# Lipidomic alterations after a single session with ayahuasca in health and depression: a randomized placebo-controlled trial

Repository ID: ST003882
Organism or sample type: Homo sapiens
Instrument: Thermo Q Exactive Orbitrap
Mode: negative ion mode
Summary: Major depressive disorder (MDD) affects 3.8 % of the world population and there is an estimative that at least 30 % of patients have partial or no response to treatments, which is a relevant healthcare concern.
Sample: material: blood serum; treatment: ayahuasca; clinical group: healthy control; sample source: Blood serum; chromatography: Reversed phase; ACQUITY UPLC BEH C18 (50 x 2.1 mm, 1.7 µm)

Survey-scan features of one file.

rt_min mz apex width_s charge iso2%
1.41 144.028 2.2e5 13 - -
1.41 625.164 1.5e5 4 - -
1.41 125.900 1.1e5 18 - -
1.42 141.011 3.8e5 16 - -
1.42 381.232 3.0e5 5 1 -
1.42 412.905 2.2e5 13 - -
1.42 200.174 1.7e5 9 - -
1.42 172.950 9.8e4 17 - -
1.44 689.177 1.8e5 4 - -
1.44 140.974 1.3e5 4 - -
1.44 509.231 9.0e4 3 - -
1.48 425.258 2.4e5 4 - -
1.48 753.189 1.6e5 5 - -
1.48 1078.524 9.1e4 8 - -
1.48 494.907 8.5e4 21 - -
1.48 1077.520 8.2e4 7 - -
1.49 285.207 8.0e4 29 - -
1.51 355.010 9.0e4 13 - -
1.52 141.026 1.1e5 20 - -
1.52 413.197 1.1e5 7 - -
1.53 987.090 1.4e5 4 - -
1.53 817.201 8.8e4 4 - -
1.54 499.171 9.8e4 4 - -
1.54 431.184 8.6e4 4 - -
1.54 146.918 8.4e4 31 - -
1.54 171.066 8.3e4 48 - -
1.56 469.140 2.9e5 5 - -
1.56 146.960 1.6e5 16 - -
1.56 113.061 8.2e4 89 - -
1.57 144.028 1.8e5 5 - -
1.57 234.102 1.2e5 5 - -
1.57 513.309 1.1e5 5 - -
1.59 140.973 1.6e5 7 - -
1.62 172.950 1.0e5 7 - -
1.64 470.279 8.3e4 16 - -
1.65 406.936 8.9e4 25 - -
1.65 117.019 8.8e4 21 - -
1.69 474.908 1.0e5 7 - -
1.69 270.898 9.8e4 52 - -
1.70 144.028 2.3e5 7 - -
